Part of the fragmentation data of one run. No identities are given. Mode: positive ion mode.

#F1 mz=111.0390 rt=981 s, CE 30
88.0047   100
78.9993   18
70.0653   12
97.0097   11
64.9966   4

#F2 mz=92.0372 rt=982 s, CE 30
52.0186   100
89.0024   26
92.0369   13
65.0260   9

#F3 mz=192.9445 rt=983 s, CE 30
107.9669   100
137.0960   7
175.1482   5
151.9499   3
135.1176   3
95.0856   3
133.1020   3
109.1011   2

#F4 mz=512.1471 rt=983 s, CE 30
107.9669   100
283.2643   73
215.1659   59
63.9279   57
299.0703   57

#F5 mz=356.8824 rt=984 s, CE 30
107.9668   100
73.0467   5
95.0854   4
199.2002   3
65.9367   3
182.7766   3
280.9035   3
178.8584   3

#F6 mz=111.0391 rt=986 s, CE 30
88.0047   100
78.9993   17
97.0097   14
93.0703   5
70.0652   4
72.9697   3

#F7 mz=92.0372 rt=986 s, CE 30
52.0186   100
89.0025   25
92.0373   13
65.0261   11
66.9134   7

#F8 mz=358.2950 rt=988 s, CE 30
107.9670   100
232.2390   88
56.0763   81
345.8651   75
55.9877   73

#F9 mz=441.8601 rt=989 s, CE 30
107.9668   100
357.2054   5
423.3267   4
358.6902   3
253.7957   3
249.2166   3

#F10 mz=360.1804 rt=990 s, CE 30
209.9474   100
322.4765   59
296.6515   57
58.2824   54
87.2932   49

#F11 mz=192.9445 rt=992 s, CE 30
107.9669   100
137.0965   7
175.1489   4
135.1172   3
109.1015   3
151.9487   2
163.1469   2
146.1463   2

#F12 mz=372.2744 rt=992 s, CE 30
277.1806   100
269.2672   58
107.9669   29
295.1925   16
268.2657   13
143.1257   13
161.8939   13
237.0272   12
137.0589   12

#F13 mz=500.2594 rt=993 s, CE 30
107.9669   100
500.2595   51
359.2582   28
415.2823   26
437.2636   16
67.0543   4
79.0546   3
91.0545   3
81.0704   3
95.0858   2
93.0701   2
131.0858   2

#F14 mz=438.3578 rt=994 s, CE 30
438.3590   100
210.4958   34
92.2409   18
95.6974   17
141.7695   16

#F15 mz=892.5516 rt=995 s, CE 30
500.2597   100
107.9669   41
415.2823   16
437.2640   9

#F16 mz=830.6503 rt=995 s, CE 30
438.3578   100
438.2597   6
437.2632   4
303.0647   3
438.4142   3

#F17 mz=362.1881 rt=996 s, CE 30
147.0806   100
107.9669   45
192.9449   9
50.1987   3
100.4838   3
87.6981   3
60.2275   3

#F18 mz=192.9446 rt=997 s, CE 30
107.9669   100
137.0959   9
175.1482   5
95.0856   4
119.0868   3
69.0565   3
77.9773   2

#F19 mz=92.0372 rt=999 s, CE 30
52.0186   100
89.0025   25
92.0373   22
65.0263   14
66.0216   7

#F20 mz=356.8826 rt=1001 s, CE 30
107.9669   100
73.0469   13
91.0578   7
208.8699   4
303.2325   3
80.9064   3
141.1627   3
54.9240   2
82.9539   2
57.0147   2

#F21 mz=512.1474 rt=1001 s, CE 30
466.7061   100
107.9664   95
225.8300   89

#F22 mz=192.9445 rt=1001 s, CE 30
107.9669   100
137.0965   6
135.1165   3

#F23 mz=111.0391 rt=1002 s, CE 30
88.0047   100
78.9994   29
70.0651   19
97.0099   13

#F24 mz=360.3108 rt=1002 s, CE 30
201.6127   100
269.4363   98
92.1327   91
57.1486   90
221.5168   88
64.4580   84
132.8326   77
142.3145   75

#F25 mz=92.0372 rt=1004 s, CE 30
52.0186   100
89.0024   25
92.0374   17
65.0261   11
79.1054   6

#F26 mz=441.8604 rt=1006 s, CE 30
107.9669   100
145.2458   3
177.0541   3
319.4144   3
88.6415   3
77.6605   3
90.1309   3
120.2430   3
278.5165   3

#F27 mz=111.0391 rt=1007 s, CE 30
88.0046   100
78.9992   15
70.0650   14
97.0098   13
55.0543   3

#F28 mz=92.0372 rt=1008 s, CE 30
52.0186   100
89.0023   20
65.0263   11
92.0375   9
79.9971   7

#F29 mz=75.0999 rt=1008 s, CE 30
75.0999   100
58.0290   2
50.7806   1

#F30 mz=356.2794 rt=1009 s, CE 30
107.9668   100
309.9031   6
151.0674   6
101.0833   5
317.1930   5

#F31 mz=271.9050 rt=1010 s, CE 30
107.9669   100
73.0287   6
159.9646   5
57.0703   5
123.9385   4

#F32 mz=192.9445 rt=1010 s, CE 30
107.9669   100
137.0962   6
175.1493   2
151.9499   2
109.1016   2

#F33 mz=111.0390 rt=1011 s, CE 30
88.0047   100
78.9993   18
70.0650   14
97.0099   12
79.8930   3
69.0697   3

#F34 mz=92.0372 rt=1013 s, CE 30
52.0185   100
89.0022   26
92.0371   13
65.0262   6

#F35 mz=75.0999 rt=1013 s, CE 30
75.0999   100
58.0289   2
72.0280   2
57.0532   2
63.0227   1
50.6662   1
53.9283   1

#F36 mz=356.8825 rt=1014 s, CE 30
107.9669   100
209.8414   6
242.8298   3
90.8389   3

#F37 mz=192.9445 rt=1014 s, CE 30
107.9668   100
137.0958   9
175.1486   3
133.1012   2
109.1011   2
119.0849   2

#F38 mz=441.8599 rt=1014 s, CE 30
107.9669   100
208.3441   4
82.2911   3
68.4336   3
80.7373   3
66.0476   3
71.6214   3
55.4126   3

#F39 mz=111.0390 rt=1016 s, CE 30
88.0046   100
78.9994   20
97.0097   16
70.0650   10
55.0546   4
56.9648   4
62.9316   3
52.0118   3

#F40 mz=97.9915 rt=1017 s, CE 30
81.0705   100
56.9651   90
77.9990   18
56.9425   16
55.0549   14

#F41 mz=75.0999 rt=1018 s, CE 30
75.0999   100
72.0277   4
63.0228   2
68.6014   2
57.0531   1

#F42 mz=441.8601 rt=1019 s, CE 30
107.9668   100
195.0400   3
73.2943   3
176.6773   3
56.6490   3
125.3233   3
81.2162   3
50.4085   3
50.5864   3

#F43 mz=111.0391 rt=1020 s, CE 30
88.0047   100
78.9993   23
97.0099   15
70.0651   13
69.0700   3
62.9134   3

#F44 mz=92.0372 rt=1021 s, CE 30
52.0186   100
89.0023   31
92.0367   14
66.0215   5

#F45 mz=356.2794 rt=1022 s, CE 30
107.9670   100
117.0703   5
307.3295   5
142.1856   4

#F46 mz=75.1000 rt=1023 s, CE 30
75.0999   100
57.0529   2
72.0280   1
51.1688   1
63.7877   1

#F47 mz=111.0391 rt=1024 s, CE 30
88.0047   100
78.9992   23
97.0097   14
70.0652   12
98.9617   3
84.8856   2

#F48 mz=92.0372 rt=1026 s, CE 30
52.0186   100
89.0022   31
65.0262   14
92.0371   12
51.0106   6

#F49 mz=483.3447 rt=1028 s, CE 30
483.3450   100
53.7027   3
107.9669   2
53.7058   1
158.8340   1

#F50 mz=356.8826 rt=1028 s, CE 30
107.9668   100
69.5758   4
130.5482   3
89.6008   3
109.2989   3
134.7875   3
81.8138   3
101.0060   3

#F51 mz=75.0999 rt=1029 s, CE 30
75.0999   100
57.0531   2
58.0292   2
72.0278   2
68.3861   1
64.7469   1
61.4014   1

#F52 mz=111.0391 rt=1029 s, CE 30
88.0047   100
78.9992   17
97.0097   14
70.0653   10
69.9937   3
78.9554   2

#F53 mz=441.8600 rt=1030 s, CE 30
107.9669   100
303.5735   4
255.1479   4
279.4136   3
259.2920   3

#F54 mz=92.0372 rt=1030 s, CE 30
52.0186   100
89.0022   29
92.0375   15
65.0261   8
59.0724   5

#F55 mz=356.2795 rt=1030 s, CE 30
107.9669   100
356.2794   10
318.3136   7
164.1165   6
178.0187   6

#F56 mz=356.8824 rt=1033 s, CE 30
107.9669   100
77.5125   3
91.7499   3
53.7225   3
116.3725   3
63.6874   2
68.4490   2
80.3749   2
71.6760   2

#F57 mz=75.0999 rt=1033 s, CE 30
75.0999   100
72.0278   3
69.9072   1
57.3188   1

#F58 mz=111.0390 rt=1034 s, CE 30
88.0046   100
78.9993   20
97.0097   12
70.0651   10
55.0545   3

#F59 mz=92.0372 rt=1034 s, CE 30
52.0185   100
89.0023   35
92.0372   18
79.9969   10
65.0261   10

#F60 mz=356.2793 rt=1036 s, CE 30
107.9669   100
208.8547   13
125.0968   7
293.2113   7
168.2107   5
290.1235   5
80.9428   5

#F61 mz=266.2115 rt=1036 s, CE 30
203.0173   100
77.7207   95
163.0366   95
108.3083   92
175.4153   90
116.5905   83
60.1043   79

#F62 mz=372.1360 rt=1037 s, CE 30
327.0790   100
107.9668   38
278.2591   29
153.1519   28
326.0829   26

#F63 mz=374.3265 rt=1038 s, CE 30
107.9667   100
118.5948   33
237.8690   29
80.6999   25

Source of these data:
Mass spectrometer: Thermo Q Exactive Orbitrap
Preparation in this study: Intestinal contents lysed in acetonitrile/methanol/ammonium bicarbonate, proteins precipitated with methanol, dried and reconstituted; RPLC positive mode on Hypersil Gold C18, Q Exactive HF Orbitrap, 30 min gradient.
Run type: pooled QC
Sample: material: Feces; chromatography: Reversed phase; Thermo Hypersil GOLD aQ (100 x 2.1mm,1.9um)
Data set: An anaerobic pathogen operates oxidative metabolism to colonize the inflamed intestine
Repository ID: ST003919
